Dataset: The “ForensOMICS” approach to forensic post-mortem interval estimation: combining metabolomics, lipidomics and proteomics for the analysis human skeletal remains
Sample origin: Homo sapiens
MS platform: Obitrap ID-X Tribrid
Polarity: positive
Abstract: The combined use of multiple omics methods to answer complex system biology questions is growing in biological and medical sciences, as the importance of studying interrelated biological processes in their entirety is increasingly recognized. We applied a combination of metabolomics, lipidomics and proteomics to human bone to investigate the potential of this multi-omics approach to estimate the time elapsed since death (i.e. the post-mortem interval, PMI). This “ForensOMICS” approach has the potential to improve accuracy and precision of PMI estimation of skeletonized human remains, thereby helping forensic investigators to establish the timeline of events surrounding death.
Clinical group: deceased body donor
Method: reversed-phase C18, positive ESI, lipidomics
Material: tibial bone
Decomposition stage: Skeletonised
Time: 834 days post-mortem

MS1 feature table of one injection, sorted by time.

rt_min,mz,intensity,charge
3.10,585.478,3.1e5,-
3.10,607.765,3.1e5,-
3.10,887.610,3.0e5,-
3.10,708.491,3.0e5,-
3.10,409.312,3.0e5,-
3.10,1141.824,2.8e5,-
3.10,707.492,2.8e5,-
3.10,599.453,2.8e5,-
3.10,572.465,2.8e5,-
3.10,476.308,2.7e5,-
3.10,598.420,2.5e5,-
3.10,804.605,2.5e5,-
3.10,924.641,2.4e5,-
3.10,968.167,2.3e5,-
3.10,487.500,2.3e5,-
3.10,651.792,2.3e5,-
3.10,485.317,2.2e5,-
3.10,528.438,2.2e5,-
3.10,834.666,2.1e5,-
3.10,431.437,2.0e5,-
3.10,704.543,2.0e5,-
3.10,506.394,1.9e5,-
3.10,680.482,3.0e5,2
3.12,859.103,2.3e5,-
3.12,730.532,2.1e5,-
3.12,448.840,1.9e5,-
3.13,474.314,2.1e5,-
3.15,629.470,5.6e5,2
3.15,978.666,4.8e5,1
3.15,658.475,4.7e5,-
3.15,960.625,3.9e5,1
3.15,684.561,3.0e5,-
3.15,888.112,2.6e5,-
3.15,439.406,2.6e5,-
3.15,652.480,1.8e5,-
3.15,965.581,1.8e5,-
3.16,682.548,6.2e5,1
3.16,822.574,3.1e5,-
3.16,1173.805,2.7e5,-
3.16,475.499,2.1e5,-
3.16,393.349,2.1e5,-
3.20,618.484,2.7e5,1
3.20,636.461,2.6e5,2
3.20,598.086,2.6e5,-
3.20,910.125,2.0e5,-
3.21,529.452,9.6e5,1
3.21,488.336,7.8e5,-
3.21,452.520,5.6e5,1
3.21,366.338,4.7e5,-
3.21,607.960,4.6e5,2
3.21,742.510,4.2e5,1
3.21,607.458,3.2e5,1
3.21,651.456,3.2e5,-
3.21,585.947,2.3e5,-
3.22,778.548,3.8e5,-
3.22,519.712,2.4e5,-
3.22,473.346,2.3e5,-
3.22,1083.653,2.1e5,1
3.23,640.537,2.9e5,-
3.24,601.473,8.6e5,1
3.24,1129.779,6.5e5,1
3.24,878.640,5.7e5,-
3.24,708.564,5.6e5,1
3.24,747.567,5.6e5,-
3.24,1096.793,5.3e5,1
3.24,614.448,5.2e5,-
3.24,820.599,5.1e5,1
3.24,443.336,4.5e5,1
3.24,487.362,4.3e5,-
3.24,613.508,3.9e5,-
3.24,880.615,3.9e5,-
3.24,585.443,3.8e5,1
3.24,517.372,3.6e5,-
3.24,965.718,3.5e5,-
3.24,429.319,3.2e5,-
3.24,561.398,3.1e5,-
3.24,399.309,3.1e5,-
3.24,583.411,2.9e5,-
3.24,663.506,2.7e5,1
3.24,1106.637,2.5e5,-
3.24,735.023,2.3e5,-
3.24,666.132,2.3e5,-
3.24,837.092,2.2e5,-
3.24,546.410,2.1e5,1
3.24,1171.860,2.1e5,-
3.24,510.416,2.0e5,-
3.24,1053.770,2.0e5,-
3.24,525.475,2.0e5,1
3.24,717.556,2.0e5,-
3.24,881.117,1.8e5,-
3.25,495.338,8.2e5,-
3.25,531.387,4.5e5,-
3.25,575.413,4.1e5,-
3.25,534.508,2.7e5,-
3.25,407.364,2.6e5,-
3.25,649.451,2.3e5,-
3.25,480.416,2.2e5,-
3.25,751.518,2.2e5,-
3.25,616.490,2.0e5,-
3.26,1011.593,6.2e5,1
3.27,612.505,8.1e5,-
3.27,1034.669,6.6e5,1
3.27,989.611,5.0e5,1
3.27,534.406,5.0e5,-
3.27,501.348,4.1e5,-
3.27,514.352,2.6e5,-
3.27,496.342,2.5e5,-
3.27,505.344,2.3e5,1
3.27,535.330,2.1e5,-
3.27,461.484,2.0e5,-
3.28,533.504,6.1e5,-
3.28,668.533,5.6e5,1
3.28,515.363,3.4e5,1
3.28,502.348,2.6e5,-
3.28,563.432,2.6e5,-
3.31,356.296,4.8e5,1
3.31,507.299,3.4e5,1
3.32,509.315,5.9e5,1
3.32,530.375,5.5e5,-
3.32,1041.727,3.0e5,1
3.32,480.427,2.6e5,-
3.32,698.573,2.6e5,-
3.32,538.469,2.3e5,-
3.32,514.379,2.2e5,-
3.32,557.483,2.1e5,1
3.33,568.479,5.8e5,-
3.33,570.421,3.4e5,-
3.33,1064.804,2.2e5,-
3.35,541.417,3.0e5,2
3.35,405.421,2.7e5,-
3.36,677.522,5.1e5,1
3.36,694.549,4.7e5,1
3.36,413.375,3.1e5,-
3.36,559.520,3.0e5,-
3.36,563.454,2.6e5,1
3.36,569.482,2.1e5,-
3.36,608.512,1.8e5,-
3.39,994.752,7.4e5,-
3.39,522.406,3.3e5,1
3.39,499.333,3.1e5,-
3.39,997.702,2.1e5,-
3.39,519.407,1.9e5,-
3.42,513.348,7.0e5,-
3.42,509.700,2.7e5,3
3.42,534.388,2.3e5,-
3.43,510.487,6.0e5,-
3.43,558.406,4.5e5,1
3.43,370.312,2.8e5,1
3.43,530.442,1.9e5,-
3.44,703.541,9.9e5,-
3.44,682.549,9.6e5,1
3.44,405.327,7.0e5,1
3.44,524.453,6.8e5,1
3.44,409.380,6.4e5,1
3.44,901.626,6.3e5,-
3.44,843.584,6.1e5,2
3.44,511.332,5.6e5,1
3.44,383.365,5.5e5,-
3.44,791.594,5.4e5,-
3.44,953.676,5.4e5,-
3.44,836.589,5.2e5,-
3.44,612.762,5.0e5,-
3.44,800.560,4.9e5,-
3.44,1096.793,4.7e5,1
3.44,687.504,4.7e5,-
3.44,603.493,4.7e5,-
3.44,1169.853,4.7e5,-
3.44,596.510,4.3e5,1
3.44,1140.819,3.9e5,-
3.44,568.736,3.9e5,-
3.44,474.864,3.8e5,2
3.44,592.494,3.7e5,1
3.44,651.122,3.6e5,-
3.44,663.460,3.5e5,-
3.44,922.666,3.5e5,-
3.44,864.624,3.4e5,-
3.44,533.504,3.3e5,-
3.44,817.645,3.1e5,-
3.44,1022.670,3.0e5,1
3.44,805.574,3.0e5,-
3.44,578.748,2.8e5,-
3.44,877.665,2.8e5,-
3.44,531.387,2.7e5,-
3.44,738.610,2.7e5,-
3.44,421.353,2.7e5,-
3.44,392.338,2.5e5,-
3.44,651.791,2.4e5,-
3.44,1006.663,2.3e5,1
3.44,784.064,2.2e5,-
3.44,453.363,2.1e5,-
3.44,539.719,2.1e5,-
3.44,378.332,2.0e5,-
3.44,673.530,2.0e5,-
3.44,848.593,2.0e5,-
3.44,655.562,2.0e5,-
3.44,1097.669,1.9e5,-
3.44,619.440,1.9e5,-
3.44,966.695,1.9e5,-
3.44,381.349,1.8e5,-
3.44,536.405,1.8e5,-
